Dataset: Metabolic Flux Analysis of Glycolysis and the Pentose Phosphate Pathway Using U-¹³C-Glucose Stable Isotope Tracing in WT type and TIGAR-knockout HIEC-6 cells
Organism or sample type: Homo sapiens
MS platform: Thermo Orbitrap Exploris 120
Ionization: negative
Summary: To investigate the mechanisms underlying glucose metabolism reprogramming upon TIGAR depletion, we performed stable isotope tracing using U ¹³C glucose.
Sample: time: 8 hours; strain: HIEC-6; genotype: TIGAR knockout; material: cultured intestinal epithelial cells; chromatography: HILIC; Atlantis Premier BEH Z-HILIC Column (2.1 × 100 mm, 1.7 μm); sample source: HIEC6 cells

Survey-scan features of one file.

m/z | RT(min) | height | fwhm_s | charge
235.0370 | 4.04 | 1.4e6 | 1 | -
79.9573 | 4.04 | 1.3e6 | 1 | -
119.0170 | 4.04 | 8.4e5 | 1 | -
201.0255 | 4.04 | 8.3e5 | 4 | -
89.0244 | 4.04 | 5.3e5 | 3 | -
277.0589 | 4.04 | 4.4e5 | 1 | -
92.0345 | 4.04 | 4.3e5 | 3 | -
85.0043 | 4.04 | 3.8e5 | 5 | -
384.0881 | 4.04 | 3.7e5 | 1 | -
118.0511 | 4.04 | 2.1e5 | 1 | -
319.0946 | 4.05 | 9.0e5 | 1 | -
398.9820 | 4.05 | 6.7e5 | 2 | -
316.9789 | 4.05 | 6.5e5 | 1 | -
517.0133 | 4.05 | 3.2e5 | 1 | -
341.1090 | 4.05 | 2.8e5 | 1 | -
435.0102 | 4.05 | 2.7e5 | 1 | -
400.9764 | 4.05 | 2.4e5 | 1 | -
403.0001 | 4.05 | 2.3e5 | 1 | -
480.9849 | 4.05 | 1.4e6 | 4 | -
252.0466 | 4.05 | 1.1e6 | 3 | -
127.0013 | 4.05 | 1.1e6 | 2 | -
649.0091 | 4.05 | 8.7e5 | 2 | -
567.0062 | 4.05 | 8.1e5 | 2 | -
509.0217 | 4.05 | 6.2e5 | 2 | -
125.0068 | 4.05 | 4.3e5 | 2 | -
91.0505 | 4.05 | 3.8e5 | 1 | -
681.0191 | 4.05 | 2.8e5 | 1 | -
944.0371 | 4.06 | 1.4e6 | 1 | 1
731.0124 | 4.06 | 1.1e6 | 1 | -
1026.0406 | 4.06 | 6.2e5 | 2 | -
727.9923 | 4.06 | 5.6e5 | 3 | -
99.0063 | 4.06 | 3.5e5 | 2 | -
826.0678 | 4.06 | 1.7e6 | 2 | -
610.9876 | 4.06 | 9.1e5 | 4 | -
282.9757 | 4.07 | 1.3e6 | 2 | -
198.9755 | 4.07 | 1.2e6 | 2 | -
106.7837 | 4.07 | 9.4e5 | 1 | -
908.0708 | 4.07 | 8.9e5 | 3 | -
446.9817 | 4.07 | 8.3e5 | 7 | -
209.0044 | 4.07 | 6.2e5 | 1 | -
96.7569 | 4.07 | 5.9e5 | 1 | -
492.9900 | 4.07 | 4.5e5 | 2 | -
79.5606 | 4.07 | 1.8e6 | 2 | -
772.9968 | 4.07 | 1.3e6 | 4 | -
537.0167 | 4.07 | 1.2e6 | 8 | -
308.0308 | 4.07 | 8.0e5 | 5 | -
117.2581 | 4.07 | 4.9e5 | 7 | -
854.9999 | 4.07 | 1.0e6 | 6 | -
455.0136 | 4.07 | 8.7e5 | 4 | -
388.0213 | 4.07 | 8.4e5 | 2 | -
88.6722 | 4.07 | 8.1e5 | 9 | -
178.7609 | 4.07 | 4.7e5 | 3 | -
269.8426 | 4.07 | 4.2e5 | 4 | -
619.0195 | 4.08 | 1.3e6 | 5 | -
118.9695 | 4.08 | 1.3e6 | 3 | -
528.9847 | 4.08 | 1.1e6 | 7 | -
203.0741 | 4.08 | 9.7e5 | 5 | -
645.9889 | 4.08 | 7.2e5 | 3 | -
1014.0289 | 4.09 | 1.5e6 | 5 | -
76.2561 | 4.09 | 6.9e5 | 3 | -
158.2599 | 4.09 | 5.4e5 | 8 | -
79.5607 | 4.09 | 1.7e6 | 6 | -
701.0223 | 4.09 | 1.5e6 | 3 | -
373.0104 | 4.09 | 1.2e6 | 10 | -
692.9910 | 4.09 | 1.2e6 | 6 | -
97.6723 | 4.10 | 1.8e6 | 8 | -
291.0074 | 4.10 | 1.4e6 | 9 | -
1043.5520 | 4.10 | 8.8e5 | 8 | -
482.9866 | 4.10 | 8.5e5 | 6 | -
882.0523 | 4.10 | 8.4e5 | 9 | -
783.0259 | 4.10 | 6.9e5 | 3 | -
137.7590 | 4.10 | 5.9e5 | 9 | -
223.0271 | 4.11 | 1.0e6 | 4 | -
480.0009 | 4.11 | 9.1e5 | 6 | -
554.0401 | 4.11 | 1.5e6 | 9 | -
234.9896 | 4.11 | 7.7e5 | 3 | -
76.2561 | 4.11 | 6.2e5 | 2 | -
364.9787 | 4.12 | 1.4e6 | 6 | -
879.5471 | 4.12 | 6.4e5 | 1 | -
1020.0836 | 4.12 | 1.2e6 | 3 | -
472.0370 | 4.12 | 9.6e5 | 8 | -
891.0250 | 4.12 | 9.3e5 | 2 | -
97.7837 | 4.12 | 4.1e5 | 2 | -
387.0428 | 4.12 | 1.7e6 | 5 | -
731.0118 | 4.12 | 7.1e5 | 2 | -
715.0789 | 4.13 | 1.2e6 | 9 | -
904.0089 | 4.13 | 1.1e6 | 5 | -
70.4491 | 4.13 | 1.6e6 | 4 | -
551.0544 | 4.13 | 1.3e6 | 9 | -
633.0693 | 4.13 | 1.3e6 | 5 | -
633.0620 | 4.13 | 9.3e5 | 4 | -
562.0037 | 4.13 | 5.4e5 | 7 | -
209.0044 | 4.13 | 5.2e5 | 3 | -
1003.5529 | 4.14 | 7.7e5 | 2 | -
634.0562 | 4.14 | 6.9e5 | 4 | -
282.9758 | 4.15 | 8.6e5 | 2 | -
607.1365 | 4.15 | 6.9e5 | 2 | -
283.0603 | 4.15 | 6.7e5 | 2 | -
964.0550 | 4.15 | 5.1e5 | 3 | -
388.0207 | 4.15 | 6.2e5 | 3 | -
